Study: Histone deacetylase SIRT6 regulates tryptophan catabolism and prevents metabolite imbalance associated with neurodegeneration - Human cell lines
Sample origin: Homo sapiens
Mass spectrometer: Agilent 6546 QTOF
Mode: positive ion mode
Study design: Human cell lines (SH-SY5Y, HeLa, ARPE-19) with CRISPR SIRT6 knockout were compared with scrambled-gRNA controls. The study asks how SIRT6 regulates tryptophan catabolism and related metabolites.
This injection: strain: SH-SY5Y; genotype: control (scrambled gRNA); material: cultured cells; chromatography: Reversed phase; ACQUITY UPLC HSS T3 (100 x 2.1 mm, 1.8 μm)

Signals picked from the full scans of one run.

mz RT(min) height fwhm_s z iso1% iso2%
714.073 6.93 1.9e4 6 - - -
711.645 6.93 1.6e4 5 - - -
907.756 6.93 1.6e4 8 3 154 -
999.098 6.93 1.4e4 11 - - -
755.528 6.93 1.4e4 9 - - -
829.751 6.93 1.3e4 5 3 167 -
756.156 6.95 9.2e4 6 - - -
756.031 6.95 8.6e4 8 2 76 -
756.281 6.95 8.2e4 6 - - -
755.905 6.95 6.2e4 8 2 114 -
330.202 6.95 6.2e4 5 - - -
728.394 6.95 5.2e4 6 1 40 -
756.656 6.95 3.9e4 6 1 57 -
755.780 6.95 3.8e4 8 - - -
200.035 6.95 3.7e4 5 - - -
756.780 6.95 3.6e4 6 1 59 -
469.239 6.95 2.7e4 5 - - -
672.251 6.95 2.4e4 6 - - -
672.139 6.95 2.2e4 6 3 90 -
241.104 6.95 2.1e4 5 - - -
672.028 6.95 1.4e4 5 3 177 -
421.174 6.97 1.0e5 5 - - -
364.702 6.97 6.4e4 6 2 48 -
333.115 6.97 1.7e4 8 - - -
487.238 6.97 1.7e4 5 - - -
868.746 6.97 1.5e4 15 - - -
758.033 6.99 2.4e4 6 - - -
757.907 6.99 2.0e4 6 - - -
758.158 6.99 1.9e4 6 - - -
237.649 6.99 1.5e4 8 - - -
868.603 6.99 1.4e4 13 - - -
868.176 6.99 1.4e4 11 - - -
758.283 6.99 1.3e4 6 - - -
757.529 6.99 1.2e4 6 - - -
158.154 7.01 5.3e4 4 - - -
758.971 7.01 4.4e4 6 - - -
759.170 7.01 3.9e4 6 - - -
758.771 7.01 3.7e4 5 - - -
948.461 7.01 2.6e4 5 - - -
288.191 7.01 2.5e4 5 - - -
759.370 7.01 2.1e4 6 - - -
948.711 7.01 1.8e4 5 - - -
301.975 7.01 1.8e4 124 - - -
912.900 7.01 1.6e4 11 - - -
759.570 7.01 1.5e4 5 - - -
327.201 7.03 5.8e4 6 - - -
869.030 7.03 3.7e4 14 - - -
358.197 7.03 3.5e4 5 - - -
913.185 7.03 2.7e4 11 1 72 -
913.042 7.03 2.5e4 10 1 88 -
868.886 7.03 2.4e4 10 - - -
495.147 7.03 2.3e4 5 - - -
365.156 7.03 2.2e4 5 - - -
251.048 7.03 1.8e4 5 - - -
340.464 7.03 1.6e4 6 - - -
423.219 7.03 1.3e4 6 - - -
869.174 7.05 6.8e4 11 - - -
222.079 7.05 6.7e4 5 - - -
244.061 7.05 4.5e4 5 - - -
317.110 7.05 4.1e4 5 - - -
913.472 7.05 3.6e4 9 - - -
913.329 7.05 3.3e4 9 1 31 -
913.758 7.05 3.2e4 10 - - -
156.042 7.05 2.2e4 16 - - -
760.779 7.05 1.9e4 6 - - -
308.104 7.05 1.8e4 5 - - -
153.052 7.05 1.6e4 9 - - -
285.097 7.05 1.5e4 44 - - -
175.034 7.07 1.0e5 8 1 10 -
761.156 7.07 8.7e4 6 2 97 -
366.162 7.07 6.2e4 5 - - -
761.031 7.07 6.0e4 6 1 46 -
171.099 7.07 4.2e4 9 - - -
913.615 7.07 3.3e4 10 - - -
913.901 7.07 2.8e4 9 - - -
760.905 7.07 2.7e4 8 - - -
690.976 7.07 2.7e4 8 - - -
676.313 7.07 2.6e4 5 - - -
267.042 7.07 1.9e4 8 - - -
874.750 7.07 1.9e4 10 - - -
874.890 7.07 1.5e4 15 - - -
877.879 7.07 1.4e4 6 - - -
877.595 7.07 1.4e4 6 - - -
761.282 7.09 1.1e5 8 2 61 -
761.532 7.09 1.1e5 6 - - -
761.407 7.09 1.1e5 8 - - -
254.102 7.09 7.6e4 6 - - -
479.093 7.09 6.4e4 5 - - -
761.907 7.09 4.6e4 8 - - -
276.084 7.09 4.5e4 4 - - -
344.181 7.09 4.0e4 6 1 27 -
289.138 7.09 3.1e4 5 - - -
311.120 7.09 2.3e4 5 - - -
431.225 7.09 1.8e4 5 - - -
950.023 7.09 1.3e4 5 - - -
185.078 7.11 3.4e4 6 - - -
259.084 7.11 2.9e4 4 - - -
190.089 7.11 2.9e4 5 - - -
192.174 7.11 1.9e4 6 - - -
237.089 7.13 1.0e5 5 - - -
172.097 7.13 6.2e4 5 - - -
473.171 7.13 5.5e4 5 - - -
187.096 7.13 4.6e4 8 - - -
363.248 7.13 4.6e4 6 - - -
246.390 7.13 4.1e4 5 - - -
292.129 7.13 2.6e4 4 - - -
246.406 7.13 2.5e4 5 - - -
873.182 7.13 2.3e4 10 - - -
874.607 7.13 2.2e4 14 - - -
873.039 7.13 1.4e4 11 - - -
363.162 7.16 7.6e4 6 1 16 -
873.758 7.16 6.4e4 10 - - -
295.165 7.16 6.0e4 5 - - -
873.614 7.16 5.9e4 11 - - -
873.899 7.16 5.8e4 9 - - -
515.218 7.16 5.6e4 5 - - -
873.471 7.16 5.2e4 9 1 56 -
873.328 7.16 3.6e4 8 - - -
275.144 7.16 3.5e4 5 - - -
874.324 7.16 3.4e4 11 - - -
378.132 7.16 3.4e4 5 - - -
358.206 7.16 2.8e4 6 - - -
590.229 7.16 2.3e4 5 - - -
178.061 7.18 6.8e4 5 - - -
874.043 7.18 5.0e4 6 - - -
874.181 7.18 4.0e4 14 - - -
90.008 7.18 1.9e4 169 - - -
169.083 7.18 1.3e4 6 - - -
212.089 7.20 9.2e4 5 - - -
320.590 7.20 7.5e4 5 2 37 -
333.155 7.20 5.4e4 5 - - -
795.311 7.20 5.2e4 4 - - -
329.149 7.20 4.5e4 5 - - -
259.114 7.20 3.1e4 8 - - -
316.211 7.20 3.0e4 5 - - -
409.205 7.20 2.0e4 8 - - -
144.102 7.20 1.6e4 8 - - -
473.223 7.20 1.3e4 8 - - -
360.212 7.22 5.2e4 5 - - -
208.133 7.22 3.3e4 5 - - -
252.207 7.22 2.8e4 4 - - -
433.203 7.22 2.6e4 8 - - -
545.328 7.22 1.9e4 5 - - -
130.008 7.22 1.8e4 178 - - -
182.064 7.22 1.8e4 10 - - -
366.692 7.22 1.7e4 4 - - -
322.488 7.22 1.3e4 89 - - -
174.112 7.22 1.3e4 5 - - -
262.118 7.24 9.9e4 5 1 19 -
441.233 7.24 9.9e4 5 1 25 -
166.143 7.24 5.8e4 6 - - -
361.124 7.24 5.2e4 9 1 19 -
117.091 7.24 4.4e4 5 - - -
160.133 7.24 4.0e4 5 - - -
59.049 7.24 3.7e4 8 - - -
187.073 7.24 3.0e4 6 - - -
661.266 7.24 2.0e4 5 - - -
265.154 7.26 1.1e5 5 1 17 -
73.065 7.26 9.5e4 6 - - -
131.106 7.26 3.9e4 6 - - -
213.109 7.26 1.9e4 9 - - -
474.255 7.26 1.4e4 6 - - -
371.227 7.28 3.6e4 6 - - -
288.122 7.28 2.9e4 5 - - -
261.144 7.28 2.7e4 5 - - -
283.125 7.28 2.2e4 5 - - -
318.165 7.28 1.5e4 6 - - -
409.182 7.28 1.4e4 6 - - -
288.191 7.28 1.4e4 5 - - -
174.022 7.30 9.5e4 6 - - -
452.242 7.30 5.9e4 6 2 41 -
223.094 7.30 4.1e4 6 - - -
172.956 7.30 2.2e4 127 - - -
328.222 7.30 1.8e4 8 - - -
183.101 7.30 1.8e4 8 - - -
289.139 7.30 1.6e4 5 - - -
218.138 7.30 1.3e4 16 - - -
383.228 7.32 5.2e4 8 1 22 -
421.174 7.32 4.3e4 5 - - -
502.512 7.32 1.6e4 5 - - -
502.261 7.32 1.5e4 5 - - -
334.139 7.34 8.1e4 6 1 18 -
190.089 7.34 6.2e4 5 - - -
455.158 7.34 6.2e4 5 - - -
422.158 7.34 5.2e4 5 1 25 -
225.073 7.34 3.5e4 5 - - -
404.148 7.34 1.5e4 5 - - -
320.124 7.36 6.9e4 5 - - -
297.127 7.36 3.7e4 5 - - -
259.201 7.36 2.3e4 4 - - -
923.357 7.36 2.1e4 4 - - -
253.115 7.36 2.1e4 5 - - -
462.183 7.36 2.0e4 5 - - -
88.509 7.36 1.5e4 153 - - -
512.270 7.36 1.5e4 9 - - -
407.188 7.39 6.9e4 6 1 18 -
73.065 7.39 6.0e4 5 - - -
321.987 7.39 4.5e4 125 - - -
171.108 7.39 3.1e4 5 - - -
320.160 7.39 1.5e4 6 - - -
227.088 7.39 1.4e4 10 - - -
455.249 7.41 3.8e4 8 1 25 -
625.279 7.41 3.4e4 6 2 74 -
378.215 7.41 3.3e4 5 1 31 20
477.230 7.41 2.5e4 8 1 28 -
402.232 7.41 2.5e4 6 - - -
274.090 7.41 2.3e4 5 - - -
192.065 7.41 2.2e4 6 - - -
110.020 7.41 2.0e4 140 - - -
292.102 7.41 1.8e4 8 - - -
217.154 7.41 1.7e4 4 - - -
457.264 7.41 1.4e4 8 - - -
267.113 7.43 7.4e4 5 - - -
61.007 7.43 5.3e4 346 - - -
261.144 7.43 3.2e4 8 - - -
283.125 7.43 2.7e4 5 - - -
211.107 7.43 2.5e4 5 - - -
193.143 7.43 1.8e4 9 - - -
357.285 7.43 1.8e4 5 - - -
937.360 7.43 1.7e4 5 2 80 -
115.075 7.43 1.4e4 13 - - -
432.279 7.45 9.0e4 6 1 24 -
399.126 7.45 6.4e4 5 1 18 -
415.253 7.45 3.1e4 6 - - -
488.306 7.45 1.8e4 5 - - -
264.142 7.45 1.2e4 29 - - -
257.114 7.47 4.9e4 5 - - -
243.089 7.47 4.0e4 8 2 27 -
257.099 7.47 3.9e4 5 - - -
378.165 7.47 3.4e4 5 - - -
278.115 7.47 2.4e4 5 - - -
143.070 7.47 1.8e4 6 - - -
485.170 7.47 1.7e4 6 - - -
289.161 7.47 1.6e4 16 - - -
562.170 7.49 2.9e4 5 - - -
218.078 7.49 2.8e4 20 1 16 -
527.143 7.49 2.4e4 10 1 33 -
265.115 7.51 7.8e4 5 1 13 -
178.086 7.51 6.3e4 21 1 13 -
691.325 7.51 2.4e4 6 2 68 -
236.163 7.51 2.3e4 5 - - -
253.115 7.51 2.0e4 6 - - -
328.223 7.51 1.9e4 5 - - -
158.117 7.51 1.3e4 5 - - -
211.144 7.53 1.0e5 5 - - -
231.132 7.53 2.2e4 11 - - -
307.082 7.53 1.7e4 175 - - -
334.139 7.55 8.4e4 5 1 21 -
521.255 7.55 3.1e4 6 1 25 -
502.322 7.55 3.0e4 5 - - -
514.228 7.55 2.2e4 5 - - -
246.115 7.55 1.6e4 9 - - -
451.214 7.57 5.7e4 5 1 21 -
329.149 7.57 4.7e4 5 - - -
282.190 7.57 3.1e4 5 - - -
287.146 7.57 2.2e4 5 - - -
558.276 7.57 2.0e4 6 - - -
149.023 7.57 2.0e4 5 - - -
444.125 7.57 1.9e4 5 - - -
443.249 7.57 1.7e4 9 - - -
167.033 7.57 1.7e4 5 - - -
251.136 7.57 1.5e4 5 - - -
105.033 7.59 8.3e4 5 - - -
224.029 7.59 4.0e4 5 - - -
281.095 7.59 2.9e4 5 - - -
303.141 7.59 2.4e4 6 - - -
368.674 7.59 1.8e4 8 2 47 -
601.332 7.59 1.5e4 18 1 42 -
150.156 7.59 1.4e4 10 - - -
476.305 7.62 7.0e4 6 - - -
459.278 7.62 2.1e4 5 - - -
442.265 7.62 1.4e4 9 - - -
403.188 7.64 4.1e4 5 - - -
690.976 7.64 3.4e4 8 1 26 -
267.042 7.64 2.2e4 8 - - -
370.486 7.64 2.1e4 5 - - -
212.106 7.64 1.8e4 5 - - -
153.052 7.64 1.6e4 9 - - -
191.008 7.64 1.5e4 6 - - -
327.078 7.64 1.5e4 5 - - -
367.669 7.66 9.4e4 5 2 42 -
284.110 7.66 8.1e4 5 - - -
379.069 7.66 7.0e4 5 - - -
262.128 7.66 3.2e4 5 - - -
297.087 7.66 3.0e4 5 - - -
275.106 7.66 1.9e4 9 - - -
242.060 7.66 1.5e4 8 - - -
304.164 7.66 1.5e4 6 - - -
253.104 7.66 1.5e4 16 - - -
446.260 7.68 4.3e4 5 1 21 -
385.244 7.68 3.2e4 10 - - -
297.127 7.68 3.0e4 5 - - -
258.170 7.68 2.2e4 11 - - -
255.156 7.68 1.7e4 8 - - -
199.144 7.68 1.3e4 5 - - -
160.097 7.70 5.6e4 5 - - -
111.116 7.70 5.5e4 5 - - -
302.149 7.70 4.6e4 11 - - -
180.101 7.70 4.4e4 5 - - -
565.282 7.70 2.7e4 6 1 32 -
320.217 7.70 2.6e4 5 - - -
465.193 7.70 2.2e4 6 - - -
129.127 7.70 2.1e4 5 - - -
234.101 7.70 1.8e4 5 - - -
211.130 7.70 1.3e4 25 - - -
265.115 7.72 9.9e4 6 1 15 -
495.240 7.72 4.0e4 5 1 21 -
202.084 7.72 3.5e4 9 - - -
249.089 7.72 2.5e4 6 - - -
425.275 7.72 2.0e4 9 - - -
525.287 7.74 1.1e5 5 1 29 -
520.332 7.74 5.2e4 5 1 24 -
267.131 7.74 2.1e4 8 - - -
189.081 7.74 1.9e4 8 - - -
503.305 7.74 1.7e4 5 - - -
245.149 7.74 1.6e4 5 - - -
287.000 7.74 1.5e4 8 - - -
289.000 7.74 1.3e4 5 - - -
274.109 7.76 1.1e5 6 - - -
334.222 7.76 9.0e4 6 - - -
229.104 7.76 5.6e4 5 - - -
481.210 7.78 1.0e5 5 1 25 -
150.127 7.78 3.2e4 6 - - -
160.042 7.78 2.8e4 6 - - -
322.176 7.78 2.2e4 5 - - -
82.026 7.78 1.8e4 132 - - -
209.078 7.78 1.7e4 10 - - -
82.022 7.78 1.5e4 342 - - -
141.071 7.78 1.4e4 79 - - -
628.900 7.78 1.3e4 24 - - -
245.591 7.80 3.2e4 5 2 35 -
609.308 7.80 2.7e4 5 1 34 -
549.269 7.80 2.3e4 5 - - -
295.128 7.80 2.2e4 5 - - -
146.165 7.80 2.1e4 50 - - -
251.090 7.80 1.6e4 8 - - -
317.110 7.80 1.4e4 5 - - -
450.736 7.80 1.3e4 5 - - -
53.018 7.80 1.3e4 341 - - -
136.075 7.82 8.8e4 6 - - -
509.219 7.82 1.7e4 8 - - -
316.186 7.82 1.7e4 5 - - -
74.032 7.82 1.6e4 218 - - -
276.083 7.84 9.4e4 5 1 16 -
569.313 7.84 8.1e4 5 1 28 -
73.532 7.84 7.5e4 219 - - -
360.212 7.84 4.1e4 6 - - -
173.164 7.84 3.7e4 6 - - -
374.228 7.84 3.2e4 5 1 19 -
564.357 7.84 3.2e4 5 - - -
539.266 7.84 2.4e4 6 - - -
296.151 7.84 1.6e4 6 - - -
475.324 7.87 7.2e4 5 1 27 -
453.343 7.87 2.1e4 5 - - -
191.154 7.87 1.7e4 5 - - -
260.185 7.89 5.5e4 6 - - -
518.281 7.89 3.1e4 5 - - -
253.141 7.89 2.2e4 11 - - -
279.032 7.89 1.7e4 5 - - -
201.138 7.89 1.5e4 5 - - -
423.832 7.89 1.3e4 5 - - -
322.994 7.89 1.3e4 5 - - -
174.112 7.91 5.9e4 6 - - -
197.078 7.91 5.7e4 6 - - -
196.094 7.91 2.8e4 6 - - -
323.123 7.91 2.8e4 5 - - -
101.059 7.91 2.6e4 11 - - -
653.334 7.91 2.1e4 5 - - -
345.105 7.91 1.7e4 5 - - -
177.112 7.91 1.5e4 9 - - -
259.151 7.91 1.5e4 13 - - -
130.065 7.91 1.5e4 5 - - -
160.097 7.93 7.8e4 5 - - -
409.610 7.93 3.6e4 6 - - -
818.946 7.93 3.0e4 9 2 52 -
412.208 7.93 2.8e4 8 1 26 -
879.357 7.95 6.1e4 6 2 103 -
272.129 7.95 4.9e4 5 - - -
613.339 7.95 4.0e4 5 - - -
744.679 7.95 3.5e4 6 - - -
251.104 7.95 3.4e4 8 - - -
819.146 7.95 3.2e4 9 - - -
318.164 7.95 3.1e4 5 - - -
819.248 7.95 2.8e4 9 - - -
744.770 7.95 2.6e4 9 - - -
170.117 7.95 2.5e4 6 - - -
744.862 7.95 2.5e4 8 - - -
744.588 7.95 2.2e4 9 - - -
744.952 7.95 1.8e4 9 - - -
910.272 7.95 1.6e4 6 - - -
890.348 7.95 1.5e4 5 - - -
583.292 7.95 1.3e4 6 - - -
745.043 7.95 1.3e4 6 - - -
210.110 7.97 9.0e4 8 - - -
188.128 7.97 5.1e4 6 - - -
575.128 7.97 4.5e4 6 - - -
819.046 7.97 4.2e4 6 - - -
779.518 7.97 3.8e4 9 - - -
289.067 7.97 3.6e4 5 - - -
779.609 7.97 3.0e4 9 - - -
